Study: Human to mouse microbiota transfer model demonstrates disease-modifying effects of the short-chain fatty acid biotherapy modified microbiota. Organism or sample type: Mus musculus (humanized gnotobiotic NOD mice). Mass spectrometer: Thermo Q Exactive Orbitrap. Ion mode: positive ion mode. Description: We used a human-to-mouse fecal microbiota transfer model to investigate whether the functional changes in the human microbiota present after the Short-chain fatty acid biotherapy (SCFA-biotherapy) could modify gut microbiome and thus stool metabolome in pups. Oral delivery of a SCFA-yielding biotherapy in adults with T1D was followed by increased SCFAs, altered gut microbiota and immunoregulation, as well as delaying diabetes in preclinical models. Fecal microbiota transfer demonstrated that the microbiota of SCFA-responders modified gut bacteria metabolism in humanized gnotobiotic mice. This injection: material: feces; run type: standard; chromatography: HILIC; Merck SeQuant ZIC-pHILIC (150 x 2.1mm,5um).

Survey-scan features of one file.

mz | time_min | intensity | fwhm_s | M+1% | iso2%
109.1014 | 28.27 | 2.1e5 | 18 | - | -
453.4296 | 28.29 | 5.8e5 | 8 | - | -
227.1389 | 28.29 | 5.3e5 | 7 | - | -
151.0972 | 28.29 | 3.1e5 | 13 | - | -
139.0182 | 28.30 | 2.6e5 | 10 | - | -
111.0441 | 28.30 | 1.7e5 | 6 | - | -
153.1047 | 28.33 | 7.0e5 | 80 | - | -
340.1765 | 28.33 | 5.9e5 | 8 | - | -
165.0663 | 28.35 | 2.9e5 | 22 | - | -
156.1387 | 28.35 | 2.8e5 | 24 | - | -
152.1558 | 28.35 | 2.6e5 | 26 | - | -
110.0601 | 28.35 | 1.6e5 | 7 | - | -
130.9669 | 28.36 | 2.8e5 | 15 | - | -
195.1022 | 28.36 | 2.4e5 | 28 | - | -
254.1755 | 28.36 | 1.8e5 | 10 | - | -
340.7051 | 28.38 | 3.9e5 | 12 | - | -
141.1137 | 28.38 | 2.2e5 | 6 | - | -
199.1238 | 28.39 | 2.8e5 | 11 | - | -
91.0543 | 28.39 | 2.6e5 | 20 | - | -
212.1650 | 28.39 | 2.5e5 | 19 | - | -
158.1180 | 28.39 | 2.2e5 | 9 | - | -
219.1748 | 28.39 | 1.7e5 | 7 | - | -
142.1231 | 28.41 | 3.2e5 | 15 | - | -
399.2507 | 28.41 | 2.1e5 | 4 | - | -
113.0904 | 28.43 | 5.3e5 | 91 | - | -
208.1704 | 28.43 | 2.6e5 | 16 | - | -
238.1806 | 28.44 | 3.5e5 | 12 | - | -
256.1548 | 28.44 | 2.9e5 | 10 | - | -
294.2072 | 28.44 | 2.8e5 | 17 | - | -
154.0866 | 28.44 | 2.7e5 | 9 | - | -
214.1810 | 28.44 | 2.5e5 | 24 | - | -
103.9557 | 28.44 | 2.3e5 | 11 | - | -
190.1080 | 28.44 | 2.2e5 | 39 | - | -
89.0711 | 28.46 | 3.6e5 | 31 | - | -
353.2071 | 28.46 | 2.4e5 | 6 | - | -
152.0570 | 28.46 | 2.3e5 | 28 | - | -
152.0833 | 28.49 | 7.5e5 | 15 | - | -
566.4281 | 28.49 | 2.4e5 | 7 | - | -
111.0555 | 28.49 | 2.2e5 | 18 | - | -
188.1287 | 28.49 | 1.7e5 | 25 | - | -
119.0818 | 28.50 | 5.4e5 | 4 | - | -
152.0907 | 28.50 | 5.0e5 | 17 | - | -
156.1136 | 28.50 | 3.6e5 | 19 | - | -
498.3424 | 28.50 | 3.3e5 | 9 | - | -
142.0866 | 28.50 | 2.4e5 | 27 | - | -
272.2591 | 28.50 | 2.3e5 | 17 | - | -
85.1271 | 28.50 | 1.5e5 | 5 | - | -
300.2900 | 28.52 | 3.2e5 | 13 | - | -
680.4533 | 28.52 | 2.5e5 | 7 | - | -
304.2489 | 28.52 | 1.9e5 | 9 | - | -
130.0865 | 28.53 | 2.1e5 | 11 | - | -
210.1495 | 28.53 | 1.8e5 | 10 | - | -
164.0790 | 28.57 | 2.2e5 | 7 | - | -
159.1131 | 28.57 | 1.7e5 | 10 | - | -
310.2011 | 28.58 | 1.8e5 | 9 | - | -
160.0972 | 28.58 | 1.5e5 | 33 | - | -
340.1918 | 28.60 | 4.6e5 | 11 | - | -
165.0485 | 28.60 | 3.8e5 | 20 | - | -
343.2958 | 28.60 | 3.0e5 | 8 | - | -
128.9329 | 28.60 | 1.5e5 | 29 | - | -
211.1699 | 28.60 | 1.2e5 | 9 | - | -
138.0916 | 28.60 | 1.1e5 | 8 | - | -
453.4488 | 28.61 | 2.3e5 | 8 | - | -
121.0489 | 28.61 | 1.8e5 | 15 | - | -
353.2072 | 28.61 | 1.6e5 | 8 | - | -
152.1277 | 28.63 | 7.7e5 | 9 | - | -
103.0867 | 28.63 | 6.8e5 | 6 | - | -
182.0098 | 28.63 | 5.2e5 | 26 | - | -
340.3280 | 28.63 | 4.8e5 | 8 | - | -
340.1809 | 28.63 | 3.3e5 | 8 | - | -
128.0821 | 28.63 | 2.4e5 | 13 | - | -
154.0866 | 28.63 | 1.9e5 | 17 | - | -
212.1288 | 28.63 | 1.9e5 | 8 | - | -
339.3456 | 28.63 | 1.8e5 | 9 | - | -
253.1918 | 28.63 | 1.4e5 | 13 | - | -
115.0868 | 28.63 | 1.2e5 | 20 | - | -
110.0714 | 28.64 | 2.0e5 | 9 | - | -
232.9373 | 28.64 | 1.6e5 | 77 | - | -
199.1236 | 28.64 | 1.4e5 | 10 | - | -
122.0606 | 28.64 | 1.4e5 | 21 | - | -
167.1071 | 28.64 | 1.3e5 | 9 | - | -
254.1752 | 28.64 | 1.1e5 | 9 | - | -
121.0740 | 28.66 | 1.9e5 | 12 | - | -
152.1587 | 28.66 | 1.8e5 | 4 | - | -
210.1858 | 28.66 | 1.3e5 | 7 | - | -
93.0699 | 28.66 | 1.1e5 | 10 | - | -
158.0970 | 28.66 | 1.1e5 | 28 | - | -
288.0927 | 28.66 | 1.0e5 | 11 | - | -
213.9108 | 28.66 | 1.0e5 | 10 | - | -
152.0170 | 28.67 | 3.7e5 | 14 | - | -
121.0796 | 28.67 | 2.1e5 | 12 | - | -
199.1700 | 28.67 | 1.4e5 | 14 | - | -
231.1243 | 28.67 | 1.3e5 | 13 | - | -
90.0915 | 28.67 | 1.2e5 | 7 | - | -
209.1553 | 28.67 | 1.1e5 | 5 | - | -
319.0549 | 28.69 | 2.5e5 | 85 | - | -
121.0558 | 28.69 | 2.1e5 | 10 | - | -
193.0958 | 28.69 | 1.6e5 | 30 | - | -
136.0622 | 28.69 | 1.5e5 | 29 | - | -
229.1999 | 28.69 | 1.3e5 | 20 | - | -
100.0394 | 28.69 | 1.0e5 | 9 | - | -
152.1241 | 28.71 | 4.2e5 | 19 | - | -
166.0505 | 28.71 | 1.0e5 | 16 | - | -
304.2487 | 28.71 | 9.4e4 | 43 | - | -
158.0817 | 28.72 | 1.3e5 | 16 | - | -
139.0505 | 28.74 | 1.8e5 | 88 | - | -
173.1371 | 28.75 | 9.2e4 | 25 | - | -
101.0711 | 28.77 | 1.7e5 | 20 | - | -
138.0664 | 28.77 | 9.6e4 | 26 | - | -
349.2647 | 28.79 | 1.1e5 | 22 | - | -
165.0551 | 28.79 | 1.1e5 | 28 | - | -
152.0972 | 28.85 | 6.3e5 | 35 | - | -
152.0907 | 28.85 | 3.9e5 | 6 | - | -
126.1030 | 28.85 | 1.9e5 | 8 | - | -
152.0811 | 28.85 | 1.7e5 | 18 | - | -
137.0794 | 28.85 | 1.6e5 | 37 | - | -
125.0712 | 28.85 | 9.7e4 | 18 | - | -
121.0744 | 28.87 | 1.8e5 | 32 | - | -
103.9557 | 28.87 | 1.3e5 | 19 | - | -
404.0331 | 28.88 | 9.2e4 | 44 | - | -
152.0870 | 28.90 | 5.4e5 | 19 | 19 | -
152.1240 | 28.90 | 3.3e5 | 8 | - | -
121.0514 | 28.90 | 1.8e5 | 11 | - | -
91.0542 | 28.90 | 1.4e5 | 10 | - | -
107.9670 | 28.95 | 4.9e5 | 102 | - | -
147.9596 | 28.98 | 2.0e5 | 140 | - | -
173.1292 | 28.98 | 9.3e4 | 10 | - | -
100.1121 | 29.01 | 1.8e5 | 25 | - | -
343.3075 | 29.01 | 1.2e5 | 10 | - | -
152.1312 | 29.03 | 4.2e5 | 8 | - | -
121.0807 | 29.03 | 1.3e5 | 11 | - | -
119.0818 | 29.04 | 8.5e5 | 7 | - | -
103.0868 | 29.04 | 8.2e5 | 4 | - | -
85.0761 | 29.04 | 3.4e5 | 9 | - | -
98.0715 | 29.04 | 1.4e5 | 6 | - | -
453.2781 | 29.04 | 1.1e5 | 12 | - | -
277.9226 | 29.08 | 1.0e5 | 42 | - | -
152.1241 | 29.11 | 2.4e5 | 6 | - | -
235.1701 | 29.13 | 1.0e5 | 29 | - | -
341.0370 | 29.16 | 1.1e5 | 72 | - | -
103.0542 | 29.21 | 2.2e5 | 8 | - | -
298.9091 | 29.21 | 1.4e5 | 38 | - | -
340.3276 | 29.22 | 1.1e5 | 8 | - | -
152.1593 | 29.22 | 9.7e4 | 5 | - | -
212.1289 | 29.22 | 9.5e4 | 69 | - | -
152.0847 | 29.24 | 3.8e5 | 7 | - | -
152.1321 | 29.25 | 2.6e5 | 9 | - | -
121.0487 | 29.25 | 1.3e5 | 8 | - | -
100.1121 | 29.30 | 1.3e5 | 15 | - | -
198.1283 | 29.32 | 1.6e5 | 29 | - | -
152.0364 | 29.35 | 1.4e5 | 19 | - | -
153.0286 | 29.35 | 1.1e5 | 24 | - | -
119.0818 | 29.37 | 6.7e5 | 7 | - | -
103.0867 | 29.37 | 6.4e5 | 4 | - | -
85.0761 | 29.37 | 2.9e5 | 5 | - | -
110.0715 | 29.37 | 2.3e5 | 5 | - | -
144.0768 | 29.37 | 1.2e5 | 5 | - | -
161.0713 | 29.37 | 1.1e5 | 19 | - | -
121.0563 | 29.40 | 1.1e5 | 34 | - | -
152.0595 | 29.47 | 1.2e5 | 16 | - | -
121.0799 | 29.48 | 1.2e5 | 7 | - | -
343.3071 | 29.48 | 9.5e4 | 32 | - | -
121.0741 | 29.50 | 9.3e4 | 5 | - | -
152.1321 | 29.58 | 2.5e5 | 8 | - | -
152.0565 | 29.58 | 1.1e5 | 33 | - | -
100.1121 | 29.61 | 1.6e5 | 14 | - | -
119.0818 | 29.90 | 6.7e5 | 6 | - | -
85.0762 | 29.90 | 3.1e5 | 4 | - | -
101.0711 | 29.90 | 1.9e5 | 13 | - | -
126.1029 | 29.90 | 1.0e5 | 5 | - | -
97.0762 | 29.90 | 9.7e4 | 14 | - | -
103.0868 | 29.92 | 6.7e5 | 3 | - | -
128.0821 | 29.92 | 2.7e5 | 5 | - | -
110.0714 | 29.92 | 1.9e5 | 12 | - | -
115.0868 | 29.92 | 1.1e5 | 12 | - | -
144.0771 | 29.92 | 9.7e4 | 12 | - | -
100.1121 | 29.94 | 1.5e5 | 18 | - | -
85.0510 | 29.97 | 1.0e5 | 92 | - | -
340.2266 | 30.00 | 1.3e5 | 27 | - | -
152.0907 | 30.02 | 1.6e5 | 19 | - | -
152.0841 | 30.08 | 1.6e5 | 19 | - | -
128.0821 | 30.12 | 1.9e5 | 5 | - | -
152.1318 | 30.18 | 1.6e5 | 10 | - | -
103.0867 | 30.24 | 3.7e5 | 5 | - | -
110.0714 | 30.24 | 1.9e5 | 5 | - | -
100.1121 | 30.24 | 1.4e5 | 19 | - | -
119.0818 | 30.26 | 3.0e5 | 11 | - | -
85.0762 | 30.26 | 2.0e5 | 7 | - | -
340.2040 | 30.31 | 1.1e5 | 64 | - | -
103.0867 | 30.34 | 3.3e5 | 4 | - | -
152.0873 | 30.44 | 1.5e5 | 14 | - | -
340.1931 | 30.44 | 1.3e5 | 18 | - | -
152.1325 | 30.44 | 1.1e5 | 7 | - | -
103.0867 | 30.49 | 2.6e5 | 8 | - | -
152.0839 | 30.50 | 1.2e5 | 10 | - | -
119.0817 | 30.64 | 2.7e5 | 14 | - | -
98.0714 | 30.70 | 5.6e5 | 4 | - | -
101.0711 | 30.70 | 3.2e5 | 5 | - | -
110.0714 | 30.70 | 2.2e5 | 6 | - | -
117.0661 | 30.70 | 2.0e5 | 4 | - | -
